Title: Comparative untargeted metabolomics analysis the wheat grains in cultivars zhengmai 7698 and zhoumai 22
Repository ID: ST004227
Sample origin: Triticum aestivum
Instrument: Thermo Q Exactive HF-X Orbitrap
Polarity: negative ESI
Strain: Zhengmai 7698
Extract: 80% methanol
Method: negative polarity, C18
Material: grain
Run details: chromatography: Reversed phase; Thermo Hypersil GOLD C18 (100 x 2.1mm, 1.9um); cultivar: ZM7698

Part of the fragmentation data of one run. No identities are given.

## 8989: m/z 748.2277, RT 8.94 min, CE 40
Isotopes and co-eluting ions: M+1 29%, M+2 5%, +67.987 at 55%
1. 78.958 (rel. int. 17)
2. 82.081 (rel. int. 12)
3. 112.985 (rel. int. 30)
4. 279.233 (rel. int. 68)
5. 301.000 (rel. int. 100)
6. 344.207 (rel. int. 13)
7. 367.243 (rel. int. 12)
8. 406.052 (rel. int. 12)
9. 476.285 (rel. int. 40)
10. 544.271 (rel. int. 42)
11. 710.934 (rel. int. 38)

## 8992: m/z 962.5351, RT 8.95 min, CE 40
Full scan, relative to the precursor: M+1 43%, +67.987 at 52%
1. 85.106 (rel. int. 8)
2. 112.985 (rel. int. 19)
3. 300.994 (rel. int. 100)
4. 463.673 (rel. int. 9)
5. 555.499 (rel. int. 10)
6. 712.178 (rel. int. 23)

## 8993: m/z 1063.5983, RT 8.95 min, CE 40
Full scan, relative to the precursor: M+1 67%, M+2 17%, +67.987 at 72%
1. 278.804 (rel. int. 9)
2. 279.237 (rel. int. 50)
3. 300.989 (rel. int. 100)
4. 476.278 (rel. int. 62)
5. 711.237 (rel. int. 21)
6. 711.363 (rel. int. 15)
7. 842.698 (rel. int. 11)
8. 871.882 (rel. int. 12)

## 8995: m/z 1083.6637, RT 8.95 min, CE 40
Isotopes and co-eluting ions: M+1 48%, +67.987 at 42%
1. 279.238 (rel. int. 62)
2. 300.953 (rel. int. 37)
3. 301.007 (rel. int. 100)
4. 301.066 (rel. int. 20)
5. 504.314 (rel. int. 45)
6. 605.812 (rel. int. 20)
7. 712.341 (rel. int. 25)

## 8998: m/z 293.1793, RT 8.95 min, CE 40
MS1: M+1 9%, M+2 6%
1. 89.023 (rel. int. 5)
2. 96.959 (rel. int. 69)
3. 157.011 (rel. int. 3)
4. 252.993 (rel. int. 2)
5. 272.998 (rel. int. 2)
6. 293.179 (rel. int. 100)

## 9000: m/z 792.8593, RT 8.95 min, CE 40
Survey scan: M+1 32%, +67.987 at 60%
1. 185.177 (rel. int. 11)
2. 295.220 (rel. int. 11)
3. 300.982 (rel. int. 100)
4. 301.022 (rel. int. 14)
5. 346.828 (rel. int. 10)
6. 463.482 (rel. int. 10)
7. 493.520 (rel. int. 10)
8. 711.717 (rel. int. 23)
9. 711.845 (rel. int. 18)

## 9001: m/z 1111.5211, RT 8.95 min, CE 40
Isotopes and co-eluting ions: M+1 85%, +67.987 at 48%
1. 78.958 (rel. int. 29)
2. 279.232 (rel. int. 100)
3. 300.969 (rel. int. 61)
4. 301.012 (rel. int. 68)
5. 306.146 (rel. int. 20)
6. 359.445 (rel. int. 20)
7. 476.288 (rel. int. 81)
8. 544.272 (rel. int. 19)
9. 592.609 (rel. int. 23)
10. 674.761 (rel. int. 22)
11. 710.713 (rel. int. 39)
12. 876.596 (rel. int. 21)
13. 901.328 (rel. int. 22)

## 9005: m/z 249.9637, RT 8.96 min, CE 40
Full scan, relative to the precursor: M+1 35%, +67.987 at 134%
1. 63.020 (rel. int. 4)
2. 105.925 (rel. int. 5)
3. 112.984 (rel. int. 100)
4. 113.988 (rel. int. 80)
5. 158.883 (rel. int. 5)

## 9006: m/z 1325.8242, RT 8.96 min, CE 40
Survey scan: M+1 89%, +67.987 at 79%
1. 112.045 (rel. int. 20)
2. 279.234 (rel. int. 100)
3. 300.904 (rel. int. 17)
4. 300.962 (rel. int. 75)
5. 301.024 (rel. int. 70)
6. 301.077 (rel. int. 21)
7. 343.846 (rel. int. 19)
8. 476.279 (rel. int. 78)
9. 714.357 (rel. int. 26)

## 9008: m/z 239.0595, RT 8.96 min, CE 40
1. 74.990 (rel. int. 5)
2. 91.022 (rel. int. 7)
3. 93.001 (rel. int. 3)
4. 102.956 (rel. int. 45)
5. 112.985 (rel. int. 3)
6. 149.009 (rel. int. 3)
7. 170.989 (rel. int. 3)
8. 178.995 (rel. int. 5)
9. 190.994 (rel. int. 2)
10. 218.989 (rel. int. 5)
11. 219.010 (rel. int. 3)
12. 223.028 (rel. int. 100)
13. 239.059 (rel. int. 2)

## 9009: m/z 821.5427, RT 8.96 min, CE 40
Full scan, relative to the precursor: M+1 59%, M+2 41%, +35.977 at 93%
1. 62.406 (rel. int. 18)
2. 71.521 (rel. int. 8)
3. 89.658 (rel. int. 10)
4. 97.328 (rel. int. 9)
5. 121.689 (rel. int. 10)
6. 166.505 (rel. int. 9)
7. 214.849 (rel. int. 100)
8. 214.875 (rel. int. 12)
9. 300.979 (rel. int. 25)

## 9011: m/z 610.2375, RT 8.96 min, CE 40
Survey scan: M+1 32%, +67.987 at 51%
1. 78.958 (rel. int. 62)
2. 110.975 (rel. int. 33)
3. 128.142 (rel. int. 4)
4. 135.084 (rel. int. 5)
5. 152.995 (rel. int. 100)
6. 192.990 (rel. int. 7)
7. 262.012 (rel. int. 7)
8. 275.823 (rel. int. 5)
9. 279.237 (rel. int. 9)
10. 300.992 (rel. int. 30)
11. 344.160 (rel. int. 5)
12. 368.371 (rel. int. 6)
13. 542.250 (rel. int. 74)
14. 610.236 (rel. int. 34)
